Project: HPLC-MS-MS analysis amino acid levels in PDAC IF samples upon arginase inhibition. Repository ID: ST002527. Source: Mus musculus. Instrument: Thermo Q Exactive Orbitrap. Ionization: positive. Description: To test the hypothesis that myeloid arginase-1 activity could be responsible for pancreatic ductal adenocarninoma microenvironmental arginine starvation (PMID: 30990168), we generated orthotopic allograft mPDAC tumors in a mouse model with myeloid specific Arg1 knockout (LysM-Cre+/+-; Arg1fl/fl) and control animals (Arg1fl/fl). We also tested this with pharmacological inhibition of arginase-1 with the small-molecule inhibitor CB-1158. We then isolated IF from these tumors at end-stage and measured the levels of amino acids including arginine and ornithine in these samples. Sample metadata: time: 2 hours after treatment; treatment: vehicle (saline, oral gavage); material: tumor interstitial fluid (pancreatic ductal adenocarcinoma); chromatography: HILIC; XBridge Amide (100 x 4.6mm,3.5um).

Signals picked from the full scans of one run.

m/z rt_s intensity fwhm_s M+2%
156.0420 455 3.4e7 10 7
140.0680 455 2.6e7 10 -
119.0894 455 1.4e7 11 1
144.1017 455 2.6e6 10 -
200.0227 455 1.8e6 31 -
235.1648 455 1.5e6 7 -
273.1206 455 1.1e6 7 7
136.9400 457 2.2e6 23 -
120.9660 457 1.5e6 26 -
64.0159 458 3.9e6 9 -
104.9921 458 1.4e6 23 -
222.0045 458 1.2e6 26 -
221.1855 459 3.7e7 9 1
104.1029 462 1.6e6 11 -
204.1226 464 1.0e8 11 1
226.1044 464 3.9e6 11 -
242.0784 464 3.5e6 11 7
243.1829 464 3.3e6 10 31
307.2220 464 1.1e6 9 -
192.1080 465 3.8e7 11 -
182.0809 465 2.3e7 11 -
191.1046 465 2.5e6 11 -
145.0993 465 2.2e6 11 -
174.0845 465 2.1e6 11 -
136.0754 465 1.8e6 10 -
165.0543 465 1.7e6 11 -
178.0237 465 9.2e5 9 -
104.1068 467 2.5e8 21 -
148.0965 467 1.7e6 10 -
169.9856 467 1.1e6 7 -
105.1039 467 8.7e5 20 -
124.0999 468 4.0e7 13 -
72.0807 468 5.8e6 13 -
77.0911 468 3.5e6 8 -
138.0547 468 3.4e6 9 -
185.9593 468 2.0e6 9 -
123.0965 468 1.4e6 11 -
317.1222 468 1.2e6 7 -
248.1487 468 1.2e6 10 -
201.9333 468 1.0e6 9 -
159.1125 468 9.6e5 113 -
249.1143 469 1.7e6 9 -
141.0655 469 1.6e6 10 -
126.0163 469 1.1e6 6 -
126.0149 469 1.1e6 10 -
246.0215 469 8.4e5 14 -
398.0320 471 1.8e6 16 -
108.0111 471 1.2e6 6 -
148.0035 472 9.2e6 17 5
163.9774 472 8.9e6 17 -
414.0070 472 1.2e6 14 19
126.0217 474 3.7e8 13 5
251.0361 474 2.6e7 10 7
143.0482 474 2.3e7 13 4
104.0707 474 8.2e6 11 -
127.0249 474 7.9e6 13 -
376.0501 474 7.6e6 10 13
393.0766 474 1.4e6 10 15
104.1096 474 1.3e6 20 -
167.0482 475 1.4e7 13 4
127.0210 475 2.4e6 13 -
70.0651 475 1.9e6 4 -
127.0187 475 1.0e6 13 -
70.0651 479 7.3e6 12 -
241.0847 479 3.8e6 9 5
247.0986 479 2.2e6 9 -
116.0704 481 1.9e8 11 -
122.0841 481 1.3e8 11 -
83.0602 481 6.5e6 43 -
121.0809 481 4.4e6 10 -
130.0860 481 4.1e6 10 -
75.0755 481 3.6e6 10 -
169.9854 481 9.1e5 7 -
117.0737 482 1.1e7 7 -
146.1648 485 3.5e6 9 -
247.0572 485 1.7e6 9 -
83.0602 487 6.3e6 10 -
79.9896 487 2.0e6 45 -
268.0512 488 1.1e7 13 8
252.0772 488 5.3e6 12 3
64.0159 488 2.7e6 23 -
230.0953 490 1.3e7 12 4
132.1015 491 7.6e6 62 -
139.1188 491 4.6e6 40 -
282.1190 492 1.7e6 13 -
241.1542 494 2.3e6 19 -
176.1278 494 2.1e6 10 -
189.1230 494 8.6e5 10 -
146.1649 495 5.0e6 14 -
203.2226 495 3.4e6 23 -
122.0814 495 2.0e6 16 20
158.1649 495 1.9e6 17 -
245.2331 497 2.7e6 36 2
90.0548 497 2.3e6 69 -
215.2226 497 1.6e6 26 -
101.0708 498 9.4e5 17 -
137.0707 500 2.4e6 9 -
118.1224 500 2.3e6 11 -
136.9399 500 1.3e6 13 -
120.9660 500 1.3e6 12 -
104.9921 500 1.3e6 12 -
146.0809 501 1.1e6 22 -
247.1662 503 1.3e6 48 -
175.1073 504 1.3e6 12 -
132.0661 505 1.3e7 7 1
83.0602 505 7.0e6 27 -
126.0218 505 5.9e6 6 -
110.0269 505 4.8e6 12 4
184.0940 505 3.9e6 14 -
200.0679 505 3.5e6 14 -
136.0478 505 1.5e6 6 -
162.1212 505 1.1e6 13 -
90.0548 507 4.0e7 14 -
162.1121 508 4.3e8 14 -
323.2167 508 2.0e6 10 -
132.0765 510 3.7e8 11 -
90.0548 510 4.4e7 9 -
133.0797 510 1.6e7 11 2
170.0322 510 1.4e7 11 6
154.0584 510 1.3e7 10 -
94.0619 510 9.9e6 13 -
118.0860 510 4.2e6 13 -
136.0478 510 2.7e6 7 -
163.1094 510 1.5e6 14 -
285.1273 510 1.1e6 7 -
293.1810 510 8.8e5 9 -
263.1457 511 1.9e7 10 1
133.0736 511 3.9e6 13 -
132.0806 513 2.6e6 10 -
190.1294 513 1.2e6 16 -
114.0660 514 4.8e6 23 -
137.0707 514 2.3e6 29 -
411.1603 514 8.7e5 9 -
120.0653 515 1.9e7 13 1
125.0758 515 1.8e7 13 -
74.0599 517 1.4e6 17 -
280.0914 518 2.9e7 11 1
389.1785 518 1.5e7 8 2
81.0446 518 1.6e6 43 -
229.1542 518 1.1e6 16 -
296.0652 520 3.7e7 16 6
316.1624 520 7.9e6 10 2
172.0667 520 2.6e6 11 -
308.0901 520 1.6e6 14 -
207.1448 520 1.3e6 9 -
166.0530 520 1.1e6 10 -
60.0446 520 9.1e5 145 -
326.1071 520 8.6e5 10 -
258.1095 521 4.2e8 11 1
76.0756 521 9.2e6 6 -
118.0609 521 4.0e6 13 -
84.0443 521 2.0e6 6 -
184.0729 521 8.3e5 11 -
333.1777 523 4.3e6 9 -
258.1211 523 1.2e6 16 -
104.1068 524 7.2e6 19 -
102.0548 524 2.4e6 14 -
136.0636 524 1.6e6 12 -
148.0601 525 2.0e8 12 1
154.0739 525 2.1e7 10 -
76.0392 525 5.0e6 13 -
118.0861 525 3.2e6 30 -
76.0756 527 2.1e7 13 -
171.0761 527 4.2e6 13 -
84.0443 527 3.0e6 9 -
104.0704 527 1.4e6 13 -
79.0429 527 9.3e5 14 -
147.0762 528 1.4e8 7 1
130.0497 528 7.6e7 9 -
151.1437 528 2.0e7 13 -
114.0660 528 4.0e6 6 -
170.0920 528 2.0e6 20 -
169.0580 528 1.6e6 9 -
101.0708 528 8.3e5 13 -
146.1174 530 4.7e7 9 -
160.1327 530 2.4e7 4 -
165.0876 530 6.3e6 4 -
238.0445 530 1.4e6 10 -
147.0703 530 9.3e5 10 -
148.0724 530 9.2e5 12 -
216.0627 531 2.2e7 12 1
185.0319 531 7.5e6 9 6
207.0138 531 1.1e6 10 -
156.0765 533 1.2e7 13 1
134.0446 533 6.2e6 10 -
162.0757 533 3.4e6 12 14
139.0550 533 1.9e6 12 -
254.0186 534 6.5e6 12 6
126.1024 534 1.9e6 25 -
245.2331 534 1.7e6 12 -
146.1650 534 1.7e6 9 -
203.2227 534 1.6e6 9 -
160.1329 536 1.2e8 9 -
222.9877 536 3.7e6 10 12
291.9743 536 2.2e6 10 11
79.9896 537 1.1e7 7 -
133.0606 537 7.0e6 12 -
209.9562 537 3.1e6 10 15
184.0731 537 1.6e6 7 -
214.9666 537 9.1e5 10 -
181.1194 539 5.6e7 13 1
138.9380 539 1.4e7 6 -
164.0929 539 1.3e7 13 1
198.0888 539 1.1e7 9 6
176.1027 539 5.1e6 13 -
214.0585 539 3.1e6 13 -
106.0497 539 1.9e6 13 -
180.1161 539 1.7e6 13 -
110.0568 539 1.7e6 13 -
159.0762 539 1.2e6 13 -
219.0752 540 3.5e7 14 7
185.9684 540 2.6e6 12 -
208.9722 540 2.1e6 13 13
218.0719 540 9.5e5 14 -
62.0602 540 9.3e5 22 -
181.9613 541 3.3e6 12 13
259.0292 541 1.6e6 13 -
257.0311 543 1.4e7 12 -
112.8955 543 3.3e6 13 -
120.1032 543 1.5e6 14 -
252.0143 543 1.1e6 13 12
231.9882 543 9.5e5 14 16
355.0076 544 2.4e6 10 -
452.9845 544 1.0e6 10 -
240.9992 544 1.0e6 14 -
136.9400 546 1.7e8 10 15
234.9167 546 7.9e7 10 22
332.8934 546 3.7e7 9 28
79.9896 546 1.8e7 9 9
430.8701 546 8.4e6 9 32
176.8750 546 7.6e6 10 -
94.9295 546 3.7e6 14 -
112.8956 546 3.5e6 6 -
166.9504 546 3.1e6 14 12
122.9243 546 1.5e6 13 -
178.8731 546 1.5e6 10 -
290.8830 546 1.4e6 9 -
318.8778 546 1.2e6 9 -
220.9011 546 1.2e6 10 -
238.9129 546 1.1e6 10 -
479.0552 546 1.1e6 9 12
114.8925 546 1.0e6 14 -
336.8891 546 9.8e5 9 -
308.8490 546 8.8e5 10 -
64.0159 547 3.0e6 4 -
140.9361 547 1.0e6 12 -
414.8962 549 9.4e6 6 27
104.9918 549 4.8e6 7 -
203.1013 549 1.6e6 10 -
241.0570 549 1.5e6 10 -
274.9092 549 1.3e6 7 -
302.9040 549 8.9e5 7 -
218.9428 550 6.8e7 10 15
316.9194 550 3.5e7 7 20
398.9222 550 1.4e7 7 19
496.8992 550 3.8e6 6 10
160.9010 550 3.7e6 9 -
340.8806 550 9.4e5 7 -
79.9896 552 1.7e7 11 10
105.0421 552 1.6e7 6 -
480.9252 552 6.0e6 7 20
286.9300 552 1.2e6 9 -
258.9353 552 1.2e6 9 -
78.9555 552 9.6e5 9 -
120.9660 553 5.0e7 11 8
300.9456 553 4.9e7 9 13
64.0159 553 3.3e7 6 -
382.9483 553 2.3e7 9 12
144.9272 553 2.7e6 10 -
150.9765 553 1.2e6 11 -
324.9067 553 1.1e6 7 -
180.9871 553 9.2e5 11 -
202.9689 554 8.3e7 11 7
464.9513 554 1.3e7 9 13
270.9562 554 2.1e6 11 9
242.9613 554 1.8e6 11 -
308.9328 554 1.4e6 11 -
161.9925 554 1.3e6 13 -
260.9276 554 8.9e5 14 -
390.9358 554 8.3e5 10 -
284.9718 556 9.2e7 14 7
64.0159 556 4.9e7 4 -
352.9589 556 8.4e5 10 -
366.9745 557 3.9e7 14 6
105.0421 557 3.3e7 6 -
448.9775 557 2.4e7 14 6
269.0128 557 9.8e5 6 -
64.0158 559 6.7e7 7 -
104.9922 560 1.9e8 6 -
105.0421 563 3.7e7 6 -
64.0159 564 7.7e7 16 -
269.0131 564 1.7e6 8 -
104.9922 566 2.2e8 7 -
64.0159 566 8.2e7 11 -
146.0186 566 5.0e7 55 -
165.0132 566 3.3e6 52 -
172.9795 566 2.1e6 49 -
336.9850 566 2.1e6 45 -
135.0026 567 3.7e6 54 -
186.9950 569 3.2e8 52 1
268.9979 569 3.2e8 48 1
351.0006 569 1.3e8 48 2
433.0036 569 8.3e7 47 2
254.9825 569 5.9e6 45 -
228.0215 569 3.7e6 48 -
299.0084 569 1.5e6 41 -
418.9881 569 1.5e6 41 -
82.0262 569 1.0e6 57 -
268.9861 570 3.1e6 39 -
186.9881 570 3.0e6 23 -
268.9829 570 2.5e6 47 -
217.0054 570 9.7e5 49 -
105.9954 574 5.2e6 52 -
90.9765 574 1.4e6 54 -
106.9963 574 1.0e6 52 -
186.9862 576 2.4e6 44 -
187.0019 580 1.6e6 13 -
147.0219 581 2.2e6 52 -
187.0050 585 2.2e6 6 -
64.0159 587 6.8e7 7 -
105.0420 588 3.2e7 7 -
83.0602 588 4.5e6 30 -
244.9536 588 2.5e6 54 -
64.0159 590 6.7e7 5 -
408.9590 590 9.5e5 49 -
326.9563 591 1.1e6 52 -
105.0421 592 2.9e7 20 -
104.9921 594 2.0e8 11 -
64.0159 597 6.0e7 10 -
64.0159 600 5.1e7 7 -
292.9590 600 9.4e6 40 -
374.9618 600 5.0e6 38 -
456.9648 600 1.8e6 44 -
186.9874 600 1.8e6 30 -
104.9961 600 1.2e6 16 -
270.9771 602 1.3e6 41 -
64.0159 605 4.4e7 4 -
128.9533 605 1.6e7 33 -
226.9875 605 1.0e7 40 1
142.0262 607 1.1e6 7 -
80.9478 608 1.0e6 76 -
64.0159 610 3.0e7 9 -
62.9819 610 2.1e6 19 -
242.9614 610 1.4e6 20 -
106.9714 610 1.2e6 26 -
250.9488 610 1.1e6 14 -
83.0602 611 5.2e6 22 -
164.9298 611 1.0e6 32 -
207.9718 611 1.0e6 19 -
144.9273 613 3.2e6 22 -
185.9900 613 1.6e6 27 -
142.9479 613 1.1e6 28 -
222.0047 613 1.1e6 77 -
262.9812 613 8.3e5 25 -
112.0868 614 1.7e7 12 -
74.0600 614 1.2e6 9 -
78.9556 614 9.4e5 42 -
83.0603 615 4.8e6 9 -
146.1650 620 5.6e6 53 -
164.0081 620 1.9e6 40 -
136.9400 620 9.6e5 87 -
104.1069 623 2.6e6 33 -
114.0661 626 2.9e6 48 -
74.0600 626 1.2e6 44 -
129.1021 627 2.9e6 17 -
105.0422 630 3.4e6 33 -
142.0263 632 6.0e6 65 1
118.0861 632 1.8e6 26 -
181.0282 646 3.6e6 33 -
104.1069 647 1.4e6 24 -
83.0603 649 5.3e6 39 -
206.0550 653 3.9e6 56 -
116.0705 653 1.8e6 15 -
83.0604 664 3.9e6 12 -
90.0549 668 1.8e6 9 -
222.0289 668 1.8e6 59 -
184.0730 673 2.3e7 69 -
181.0282 673 4.3e6 170 -
114.0661 673 2.8e6 63 -
118.0861 673 1.8e6 14 -
122.0838 697 1.8e6 8 -
203.1500 704 6.5e6 15 -
81.0447 704 1.1e6 52 -
75.0755 708 3.0e6 9 -
118.0861 711 1.8e6 50 -
189.1342 711 8.9e5 24 -
279.2081 712 1.0e6 21 -
105.0422 712 1.0e6 6 -
139.1108 714 1.8e6 31 -
140.1018 714 1.3e6 16 -
140.1077 717 1.7e8 32 -
122.0844 717 6.0e7 32 -
133.0970 717 1.2e7 31 -
139.1047 717 6.3e6 32 -
116.0705 717 5.0e6 46 -
121.0810 717 2.1e6 19 -
246.1808 718 2.2e6 24 -
105.0422 718 9.3e5 9 -
191.1386 718 8.6e5 25 -
122.0969 720 2.3e7 41 -
